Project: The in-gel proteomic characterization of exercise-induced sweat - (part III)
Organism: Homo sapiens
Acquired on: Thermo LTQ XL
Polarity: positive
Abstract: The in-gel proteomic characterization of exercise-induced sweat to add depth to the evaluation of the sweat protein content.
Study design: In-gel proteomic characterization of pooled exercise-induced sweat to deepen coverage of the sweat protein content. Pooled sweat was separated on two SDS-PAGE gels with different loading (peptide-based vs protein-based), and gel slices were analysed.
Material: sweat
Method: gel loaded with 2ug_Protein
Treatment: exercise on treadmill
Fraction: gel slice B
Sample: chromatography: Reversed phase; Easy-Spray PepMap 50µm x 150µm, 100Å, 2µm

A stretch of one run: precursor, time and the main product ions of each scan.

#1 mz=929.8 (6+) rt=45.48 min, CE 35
758.5	597
759.6	168
770.0	177
854.0	379
858.3	479
859.0	390
882.3	335
896.7	264
899.9	258
903.6	407
907.1	942
908.2	204
911.4	165
915.6	270
943.7	201
960.8	452
968.3	174
972.5	224
996.7	185
998.8	567
1037.3	433
1094.5	183
1110.9	323
1132.9	182
1133.7	534
1138.4	699
1144.1	341
1144.8	577
1162.0	378
1182.4	334
1183.6	346
1196.4	182
1200.9	282
1201.7	193
1205.3	999
1220.4	229

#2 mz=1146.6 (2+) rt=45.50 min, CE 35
495.3	406
594.5	353
693.6	135
808.5	744
907.5	582
908.5	130
1006.6	237
1007.5	111
1107.6	322
1108.6	127
1126.7	300
1128.9	379
1129.9	109
1131.0	425
1131.6	126
1267.6	587
1268.6	233
1367.7	146
1385.6	167
1414.8	449
1415.7	143
1445.5	107
1466.7	230
1484.7	192
1501.8	546
1502.8	126
1588.7	999
1589.8	461
1680.8	139
1698.8	136
1701.9	174
1779.9	175
1780.8	181
1788.9	298
1797.7	265
1798.9	138

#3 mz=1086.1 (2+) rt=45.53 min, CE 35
498.3	70
611.4	90
612.4	63
629.3	72
886.5	46
1049.7	82
1162.6	84
1332.6	90
1542.8	999
1655.9	54
1673.7	88
1899.9	41

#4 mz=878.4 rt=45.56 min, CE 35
480.4	65
536.3	45
551.2	116
579.5	62
650.4	100
651.4	54
664.4	102
666.5	64
692.5	85
741.3	51
745.7	44
746.6	40
747.6	58
748.6	61
749.6	58
761.3	151
762.3	46
763.4	93
764.6	93
765.4	504
779.5	136
780.4	43
832.5	53
833.5	173
835.5	44
842.4	58
843.5	165
849.9	123
850.6	543
859.7	143
860.5	782
861.5	999
863.6	69

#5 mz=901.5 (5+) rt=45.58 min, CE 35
846.7	61
847.9	52
854.0	188
855.1	57
858.6	233
860.4	57
870.4	282
871.3	58
875.5	115
878.3	89
882.3	274
883.4	48
884.4	69
885.8	56
889.4	70
961.5	205
962.5	67
963.9	73
968.6	65
973.1	76
1001.1	124
1024.8	54
1029.4	112
1033.9	173
1053.8	90
1062.1	327
1074.3	56
1085.9	93
1090.3	999
1091.6	75
1110.7	161
1138.5	165
1144.4	350
1182.3	63
1296.9	78
1334.5	61

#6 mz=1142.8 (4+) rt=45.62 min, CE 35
758.5	247
836.8	299
845.6	182
848.2	236
932.5	365
951.3	397
959.4	327
998.8	134
1035.8	140
1045.7	324
1046.7	145
1075.5	189
1076.3	205
1084.6	204
1085.3	162
1123.2	140
1126.9	208
1175.6	257
1201.2	419
1201.8	558
1202.4	150
1203.0	144
1213.1	358
1251.5	242
1258.8	167
1259.6	142
1265.2	170
1288.9	187
1331.9	140
1338.4	161
1428.7	178
1429.5	272
1437.3	337
1438.1	999
1440.1	141
1539.9	168

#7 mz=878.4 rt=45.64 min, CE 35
480.2	60
533.9	43
551.3	133
579.5	77
647.5	46
650.5	77
651.5	63
664.3	154
666.3	60
692.3	115
733.4	46
741.5	47
744.5	43
746.4	56
747.5	78
748.4	52
749.5	75
758.5	52
761.4	142
762.5	66
763.5	86
764.7	107
765.4	613
779.4	158
780.4	54
832.8	100
833.6	175
834.5	55
835.6	70
842.5	56
843.5	181
850.4	737
859.9	321
860.7	915
861.5	999
863.8	50

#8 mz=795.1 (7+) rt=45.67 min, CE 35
379.9	305
589.7	202
714.5	312
738.1	264
753.4	207
756.3	196
758.5	423
759.5	205
762.0	267
771.2	463
775.1	184
776.4	265
777.3	287
778.3	265
779.4	190
780.2	999
782.3	271
845.4	241
854.3	373
858.7	349
878.4	401
881.9	221
882.6	283
896.3	197
903.8	490
911.1	228
926.4	466
943.9	508
957.8	254
964.2	328
968.5	676
973.0	332
1110.8	242
1129.8	251
1138.1	313
1144.3	227

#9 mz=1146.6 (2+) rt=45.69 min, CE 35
495.3	389
594.4	262
693.4	186
808.5	565
907.5	500
1006.6	191
1091.8	125
1092.6	123
1107.6	285
1126.7	305
1128.7	745
1129.7	899
1130.9	561
1131.7	192
1267.6	479
1268.6	253
1350.5	114
1385.6	117
1414.7	409
1415.8	148
1466.7	172
1467.8	114
1484.5	214
1501.7	491
1502.7	141
1588.7	999
1589.7	396
1599.7	126
1698.7	156
1702.8	138
1762.6	118
1779.7	120
1780.8	153
1788.8	169
1797.8	209
1798.7	135

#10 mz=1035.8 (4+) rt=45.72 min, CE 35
601.7	202
758.5	261
817.5	186
836.9	386
845.5	233
861.7	257
870.3	248
932.6	396
951.1	255
951.8	292
953.2	396
959.3	999
1019.6	197
1020.9	308
1022.8	319
1064.5	231
1065.6	233
1092.9	225
1110.5	335
1111.5	270
1116.3	250
1120.1	185
1128.6	189
1201.2	501
1201.9	751
1247.7	213
1248.8	271
1249.9	289
1251.1	253
1258.9	456
1265.7	334
1289.0	190
1332.9	229
1429.2	249
1437.5	378
1438.4	423

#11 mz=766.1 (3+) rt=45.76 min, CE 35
290.2	132
389.4	116
418.3	253
489.3	300
510.0	123
565.1	154
575.8	111
630.6	271
640.0	557
649.3	909
650.3	119
682.6	125
696.3	430
697.0	227
704.1	251
748.3	161
752.2	124
819.6	129
824.7	792
888.6	136
890.6	216
904.6	389
905.5	675
931.4	116
940.3	548
995.5	163
1004.4	999
1018.7	276
1037.5	301
1038.6	114
1061.5	171
1062.1	220
1146.7	190
1150.7	212
1278.7	150
1391.8	113

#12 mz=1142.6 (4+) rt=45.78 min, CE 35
758.6	248
836.5	232
837.2	211
845.4	220
932.6	419
951.3	503
953.4	297
959.0	547
1004.7	189
1045.7	447
1076.0	251
1084.8	194
1111.2	268
1122.2	184
1126.0	258
1127.0	351
1169.3	233
1175.7	247
1201.6	999
1202.7	250
1206.9	183
1212.8	275
1213.5	262
1251.2	291
1258.7	460
1288.9	262
1332.0	285
1338.0	308
1429.0	299
1430.1	206
1437.4	802
1438.2	879
1438.9	240
1440.0	241
1449.3	193
1676.9	192
